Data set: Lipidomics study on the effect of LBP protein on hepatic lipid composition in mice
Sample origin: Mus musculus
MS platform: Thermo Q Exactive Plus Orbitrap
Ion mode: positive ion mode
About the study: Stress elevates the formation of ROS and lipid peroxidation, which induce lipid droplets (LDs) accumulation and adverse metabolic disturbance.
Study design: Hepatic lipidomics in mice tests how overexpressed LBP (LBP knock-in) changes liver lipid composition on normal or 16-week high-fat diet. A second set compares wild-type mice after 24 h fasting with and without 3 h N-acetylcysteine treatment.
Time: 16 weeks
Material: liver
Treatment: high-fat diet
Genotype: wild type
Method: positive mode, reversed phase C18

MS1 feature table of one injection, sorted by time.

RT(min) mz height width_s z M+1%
10.42 371.3173 1.6e5 280 - -
10.42 692.5240 1.6e5 9 - -
10.42 265.1810 1.2e5 372 - -
10.42 780.5550 1.1e5 14 - -
10.44 866.5438 8.6e5 8 1 55
10.44 944.5617 8.5e5 8 1 70
10.44 870.5563 8.3e5 8 1 68
10.44 1201.3858 7.3e5 5 - -
10.44 893.5645 7.2e5 7 1 63
10.44 906.5553 6.4e5 8 1 62
10.44 412.7789 6.0e5 8 2 44
10.44 805.5780 5.8e5 5 2 118
10.44 928.5383 5.8e5 8 1 63
10.44 1471.0317 5.1e5 5 - -
10.44 202.1431 5.0e5 7 - -
10.44 938.5455 5.0e5 7 1 53
10.44 839.5721 4.4e5 5 - -
10.44 844.6574 4.2e5 8 - -
10.44 327.0792 3.8e5 5 - -
10.44 723.5116 3.5e5 8 - -
10.44 995.5204 3.3e5 5 1 53
10.44 1006.5344 3.3e5 8 - -
10.44 748.5881 3.1e5 8 1 72
10.44 726.4664 3.0e5 7 - -
10.44 202.3942 2.1e5 7 - -
10.44 778.5936 2.0e5 7 - -
10.44 217.1961 1.6e5 68 - -
10.44 511.4742 1.6e5 23 - -
10.44 330.3013 1.5e5 16 - -
10.44 312.2259 1.4e5 8 - -
10.44 243.1602 1.2e5 83 - -
10.44 280.0979 1.1e5 25 - -
10.44 239.1289 1.0e5 12 - -
10.47 301.5436 6.6e5 9 - -
10.47 954.5189 3.1e5 8 1 55
10.47 245.1395 3.1e5 66 - -
10.47 1022.5071 3.0e5 8 - -
10.47 1012.5501 2.3e5 8 1 78
10.47 516.4281 1.6e5 11 - -
10.47 610.4589 1.5e5 27 - -
10.47 221.1545 1.4e5 27 - -
10.47 213.1859 9.5e4 62 - -
10.49 848.6204 4.6e5 6 - -
10.49 722.5076 4.5e5 5 - -
10.49 721.5116 3.5e5 9 - -
10.49 261.2226 1.6e5 190 - -
10.49 447.3489 1.5e5 25 - -
10.49 270.2156 1.4e5 34 - -
10.49 272.2311 1.1e5 23 - -
10.49 295.2644 9.9e4 92 - -
10.54 629.4576 3.1e5 12 1 35
10.54 632.5316 1.7e5 19 - -
10.54 577.5217 1.7e5 11 - -
10.54 931.4679 1.3e5 6 - -
10.54 211.1339 1.1e5 89 - -
10.54 1016.4830 1.0e5 8 - -
10.54 255.1235 9.9e4 14 - -
10.54 688.5948 8.9e4 11 - -
10.54 221.1182 8.5e4 13 - -
10.54 213.1495 7.9e4 32 - -
10.56 627.5381 7.6e5 7 1 46
10.56 1580.0677 7.5e5 5 1 107
10.56 365.1069 4.9e5 10 - -
10.56 852.5097 4.4e5 7 1 56
10.56 868.4816 2.9e5 7 1 56
10.56 828.4958 2.6e5 7 - -
10.56 836.5344 2.0e5 7 - -
10.56 568.5686 1.9e5 7 - -
10.56 1185.3036 1.9e5 5 - -
10.56 436.3441 1.6e5 42 - -
10.56 958.4536 1.6e5 5 - -
10.56 209.1544 1.2e5 7 - -
10.56 257.1759 1.2e5 356 - -
10.56 867.4767 1.2e5 5 - -
10.56 824.4771 1.2e5 6 - -
10.56 236.1684 1.1e5 22 - -
10.56 325.2388 1.1e5 189 - -
10.56 698.2578 1.0e5 11 - -
10.56 390.3233 9.8e4 168 - -
10.56 269.1758 9.5e4 25 - -
10.56 268.1999 7.4e4 13 - -
10.56 263.1653 7.0e4 46 - -
10.56 829.7282 6.4e4 8 - -
10.58 880.5093 6.9e5 8 1 62
10.58 869.6771 6.3e5 8 1 61
10.58 587.4731 5.3e5 15 - -
10.58 874.4911 4.9e5 8 1 51
10.58 855.6633 4.8e5 8 1 57
10.58 775.6059 4.1e5 7 - -
10.58 1602.0485 3.9e5 5 1 104
10.58 788.0334 3.8e5 5 - -
10.58 890.4653 3.8e5 8 1 49
10.58 733.6257 3.6e5 5 1 49
10.58 822.4755 3.5e5 5 - -
10.58 858.5153 2.0e5 7 1 51
10.58 300.2627 1.9e5 22 - -
10.58 314.2699 1.8e5 171 - -
10.58 1194.2905 1.7e5 5 - -
10.58 1183.2995 1.5e5 5 - -
10.58 263.2015 1.4e5 19 - -
